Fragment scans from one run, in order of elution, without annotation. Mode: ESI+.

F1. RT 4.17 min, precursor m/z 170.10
strong (>30%): 170.0965 146.9615 128.9510
medium (5-30%): 146.9805 93.0579 92.0501 88.9690 55.9353
weak (<5%): 148.9774 128.9711 114.9720 70.9586 65.0394

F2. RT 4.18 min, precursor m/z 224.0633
strong (>30%): 224.0644 200.9725 177.9566 156.9829 155.9749
medium (5-30%): 210.0119 208.0342 174.9939 165.0555 153.9596 143.0163 137.9650 132.9589 114.9487 102.9488 96.9382 93.0706

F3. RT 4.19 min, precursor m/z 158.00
strong (>30%): 125.0028 97.0082
medium (5-30%): 139.0184 106.9924 78.9977

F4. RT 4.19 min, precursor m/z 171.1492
strong (>30%): 171.1493 89.0716 72.0452
medium (5-30%): 148.0183 83.0862 55.0551
weak (<5%): 144.9660 130.0081 126.9558 97.0084 69.0705 53.9400

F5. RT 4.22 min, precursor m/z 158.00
strong (>30%): 125.0028 97.0082
medium (5-30%): 106.9924 78.9977
weak (<5%): 139.0183

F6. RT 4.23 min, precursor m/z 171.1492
strong (>30%): 171.1493 89.0716 72.0452
medium (5-30%): 148.0182 97.0081 83.0862 55.0552
weak (<5%): 144.9662 126.9558 88.9531 69.0705

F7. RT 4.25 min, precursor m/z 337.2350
strong (>30%): 337.2352
medium (5-30%): 66.4050
weak (<5%): 246.9579

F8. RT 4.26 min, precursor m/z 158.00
strong (>30%): 125.0028 97.0082
medium (5-30%): 106.9924 78.9977
weak (<5%): 139.0182

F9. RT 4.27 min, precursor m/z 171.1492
strong (>30%): 171.1493 89.0716 72.0452
medium (5-30%): 148.0183 83.0862 55.0551
weak (<5%): 144.9660 126.9556 97.0083 94.0612 69.0706

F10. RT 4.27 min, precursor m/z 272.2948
strong (>30%): 272.2950
medium (5-30%): 62.0610 57.0708
weak (<5%): 246.2343 196.0080 85.1017 71.0863

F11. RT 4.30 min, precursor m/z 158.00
strong (>30%): 125.0028 97.0082
medium (5-30%): 139.0184 106.9924 78.9977

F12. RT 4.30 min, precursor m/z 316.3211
strong (>30%): 316.3213
medium (5-30%): 106.0867 88.0763 70.0660 57.0708
weak (<5%): 85.1018 71.0863

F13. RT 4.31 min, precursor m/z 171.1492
strong (>30%): 171.1493 89.0716 72.0452
medium (5-30%): 148.0185 83.0863 55.0552
weak (<5%): 144.9659 126.9557 97.0080 88.9531 69.0706

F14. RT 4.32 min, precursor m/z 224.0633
strong (>30%): 224.0644 200.9724 177.9565 156.9827 155.9748
medium (5-30%): 210.0113 208.0327 182.9617 174.9934 165.0549 153.9589 137.9643 132.9587 114.9485 102.9485 96.9381 93.0704

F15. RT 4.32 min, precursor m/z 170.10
strong (>30%): 170.0965 128.9510
medium (5-30%): 146.9614 93.0579 92.0501 55.9352
weak (<5%): 146.9800 114.9717 113.9636 88.9688

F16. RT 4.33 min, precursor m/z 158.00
strong (>30%): 125.0028 97.0082
medium (5-30%): 139.0184 106.9924 78.9978

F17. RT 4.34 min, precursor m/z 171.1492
strong (>30%): 171.1493 89.0716 72.0452
medium (5-30%): 97.0083 83.0863 55.0551
weak (<5%): 148.0186 144.9662 126.9557 69.0706 66.9404

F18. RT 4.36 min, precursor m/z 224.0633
strong (>30%): 224.0641 200.9724 177.9565 155.9748
medium (5-30%): 210.0115 174.9930 165.0544 156.9825 137.9646 132.9588 114.9488 102.9489 96.9381 93.0706

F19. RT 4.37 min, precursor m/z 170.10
strong (>30%): 170.0965 128.9510
medium (5-30%): 146.9803 146.9615 93.0579 92.0501 55.9353
weak (<5%): 128.9712 114.9719 88.9690

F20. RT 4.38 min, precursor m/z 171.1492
strong (>30%): 171.1493 89.0716 72.0452
medium (5-30%): 148.0185 97.0082 83.0863 55.0551
weak (<5%): 144.9660 126.9554 88.9532

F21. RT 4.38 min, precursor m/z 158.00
strong (>30%): 125.0028 97.0082
medium (5-30%): 106.9924 78.9977
weak (<5%): 139.0181

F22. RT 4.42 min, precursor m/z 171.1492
strong (>30%): 171.1493 89.0716 72.0452
medium (5-30%): 148.0188 83.0863 55.0551
weak (<5%): 144.9661 130.0080 126.9554 120.0238 97.0080 69.0706

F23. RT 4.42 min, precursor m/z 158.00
strong (>30%): 125.0028 97.0082
medium (5-30%): 106.9924 78.9977

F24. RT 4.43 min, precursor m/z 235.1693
strong (>30%): 235.1693
medium (5-30%): 179.1068 57.0708
weak (<5%): 123.0442

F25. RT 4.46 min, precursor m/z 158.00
strong (>30%): 125.0028 97.0082
medium (5-30%): 139.0183 106.9924 78.9977

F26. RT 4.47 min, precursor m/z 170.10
strong (>30%): 170.0965
medium (5-30%): 146.9615 128.9510 93.0579 92.0501 55.9353
weak (<5%): 146.9816 114.9718 88.9690

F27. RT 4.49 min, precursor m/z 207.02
strong (>30%): 143.0162 133.9748 116.9723 115.9645 55.0188
medium (5-30%): 184.0019 165.9910 156.9909 129.9802 115.0214

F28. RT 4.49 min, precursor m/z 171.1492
strong (>30%): 171.1493 89.0716 72.0452
medium (5-30%): 97.0081 83.0863 55.0551
weak (<5%): 148.0183 126.9556 87.0446

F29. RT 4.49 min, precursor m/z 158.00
strong (>30%): 125.0028 97.0082
medium (5-30%): 139.0183 106.9925 78.9977

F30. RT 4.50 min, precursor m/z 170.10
strong (>30%): 170.0965
medium (5-30%): 146.9615 128.9510 93.0579 92.0501 55.9353
weak (<5%): 146.9807 128.9711 114.9716 88.9689

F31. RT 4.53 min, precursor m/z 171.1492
strong (>30%): 171.1493 89.0716 72.0452
medium (5-30%): 83.0862 55.0551
weak (<5%): 148.0189 144.9661 126.9554 97.0083 69.0706

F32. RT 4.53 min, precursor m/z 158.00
strong (>30%): 125.0028 97.0082
medium (5-30%): 139.0184 106.9924 78.9977

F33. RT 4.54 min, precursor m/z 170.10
strong (>30%): 170.0965
medium (5-30%): 146.9615 128.9510 93.0579 92.0501 55.9352
weak (<5%): 146.9801 128.9711 114.9720 88.9691

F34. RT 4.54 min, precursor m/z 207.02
strong (>30%): 143.0162 133.9749 115.9644 55.0187
medium (5-30%): 184.0016 165.9908 116.9722 115.0217

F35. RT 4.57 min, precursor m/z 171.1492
strong (>30%): 171.1493 89.0716 72.0452
medium (5-30%): 148.0181 83.0862 55.0552
weak (<5%): 126.9556 97.0080 69.0706

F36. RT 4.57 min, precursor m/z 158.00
strong (>30%): 125.0028 97.0082
medium (5-30%): 106.9924 78.9977
weak (<5%): 139.0183

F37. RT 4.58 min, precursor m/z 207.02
strong (>30%): 143.0162 133.9748 116.9722 115.9644 55.0187
medium (5-30%): 184.0019 165.9913 115.0217

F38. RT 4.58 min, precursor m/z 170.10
strong (>30%): 170.0965
medium (5-30%): 146.9615 128.9510 93.0579 92.0502
weak (<5%): 146.9798 114.9721 88.9693 55.9353

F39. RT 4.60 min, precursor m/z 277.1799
strong (>30%): 277.1801 235.1695
medium (5-30%): 179.1066 57.0708

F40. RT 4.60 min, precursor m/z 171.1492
strong (>30%): 171.1493 89.0716 72.0452
medium (5-30%): 97.0082 83.0862 55.0551
weak (<5%): 148.0183 94.0612

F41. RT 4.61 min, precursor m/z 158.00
strong (>30%): 125.0028 97.0082
medium (5-30%): 139.0183 106.9924 78.9978

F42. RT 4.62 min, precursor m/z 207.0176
strong (>30%): 143.0164 133.9747 116.9722 115.9644 55.0187
medium (5-30%): 184.0017 165.9909 156.9908 115.0214

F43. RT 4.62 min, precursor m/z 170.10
strong (>30%): 170.0965
medium (5-30%): 146.9615 128.9510 93.0579 92.0501
weak (<5%): 146.9802 114.9716 88.9691 65.0394 55.9353

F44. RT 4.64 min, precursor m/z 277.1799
strong (>30%): 277.1801 235.1696
medium (5-30%): 179.1067 57.0708

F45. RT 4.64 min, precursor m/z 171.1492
strong (>30%): 171.1493 89.0716 72.0452
medium (5-30%): 83.0863 55.0551
weak (<5%): 148.0184 147.9634 144.9659 126.9557 97.0082 94.0614 88.9531 69.0705

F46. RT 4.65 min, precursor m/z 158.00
strong (>30%): 125.0028 97.0082
medium (5-30%): 106.9924 78.9977
weak (<5%): 139.0184 102.0919

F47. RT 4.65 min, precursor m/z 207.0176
strong (>30%): 143.0163 133.9747 115.9644 55.0187
medium (5-30%): 184.0014 175.0426 165.9912 156.9908 116.9723

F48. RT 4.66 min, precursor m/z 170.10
strong (>30%): 170.0965
medium (5-30%): 146.9615 128.9510 93.0579 92.0501
weak (<5%): 146.9799 114.9714 88.9689 55.9353

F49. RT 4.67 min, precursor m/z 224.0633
strong (>30%): 224.0646 200.9725 177.9565 156.9828 155.9748
medium (5-30%): 210.0115 182.9618 174.9933 137.9643 132.9590 114.9485 102.9485 96.9382 93.0705
weak (<5%): 153.9582

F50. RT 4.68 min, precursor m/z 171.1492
strong (>30%): 171.1492 89.0716 72.0452
medium (5-30%): 83.0862 55.0551
weak (<5%): 148.0183 97.0080

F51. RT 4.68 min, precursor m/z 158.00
strong (>30%): 125.0027 97.0081
medium (5-30%): 106.9924 78.9978
weak (<5%): 148.0184 139.0184 102.0918

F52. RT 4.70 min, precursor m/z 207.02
strong (>30%): 184.0018 143.0163 133.9748 116.9723 115.9645 55.0188
medium (5-30%): 165.9916 115.0217
weak (<5%): 175.0419

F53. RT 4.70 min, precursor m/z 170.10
strong (>30%): 170.0965
medium (5-30%): 146.9615 128.9509 93.0579 92.0501
weak (<5%): 148.9770 146.9800 128.9712 88.9688 65.0394 55.9353

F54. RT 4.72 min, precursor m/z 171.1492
strong (>30%): 171.1493 89.0716 72.0452
medium (5-30%): 83.0862 55.0551
weak (<5%): 148.0185 97.0082 69.0706

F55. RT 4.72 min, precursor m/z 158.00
strong (>30%): 125.0028 97.0082
medium (5-30%): 139.0186 106.9925 78.9977
weak (<5%): 102.0919

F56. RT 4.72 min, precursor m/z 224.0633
strong (>30%): 224.0649 200.9726 177.9565 156.9827 155.9747
medium (5-30%): 210.0127 182.9622 174.9934 165.0548 153.9592 143.0164 137.9641 132.9589 114.9487 102.9485 96.9379 93.0703

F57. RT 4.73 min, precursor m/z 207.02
strong (>30%): 143.0163 133.9748 115.9644
medium (5-30%): 184.0016 165.9907 156.9906 129.9801 116.9720 115.0214 55.0187

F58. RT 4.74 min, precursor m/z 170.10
strong (>30%): 170.0965
medium (5-30%): 146.9615 128.9510 93.0579 92.0501
weak (<5%): 146.9814 114.9717 88.9691 65.0393 55.9353

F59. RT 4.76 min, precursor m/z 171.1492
strong (>30%): 171.1493 89.0716 72.0452
medium (5-30%): 83.0863 55.0551
weak (<5%): 148.0185 144.9659 97.0080

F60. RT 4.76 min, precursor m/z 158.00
strong (>30%): 125.0028 97.0082
medium (5-30%): 139.0185 106.9924 78.9977
weak (<5%): 102.0920

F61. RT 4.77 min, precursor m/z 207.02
strong (>30%): 143.0162 133.9748 115.9644
medium (5-30%): 184.0013 165.9912 156.9909 116.9723 115.0216 55.0187
weak (<5%): 129.9796

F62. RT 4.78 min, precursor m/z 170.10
strong (>30%): 170.0965
medium (5-30%): 146.9615 128.9510 93.0579 92.0501
weak (<5%): 146.9803 114.9718 88.9689 55.9353

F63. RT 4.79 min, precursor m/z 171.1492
strong (>30%): 171.1493 89.0716 72.0452
medium (5-30%): 83.0862 55.0552
weak (<5%): 148.0187 94.0609

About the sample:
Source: Cladosporium cladosporioides
Instrument: Q Exactive Plus
Preparation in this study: Fungal cultures extracted; UHPLC-HRMS with data-dependent MS2 on a Q Exactive Plus, C18 column.
Method: UHPLC-HRMS ddMS2 C18 Q Exactive Plus
Data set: environmental fungi dataset 01
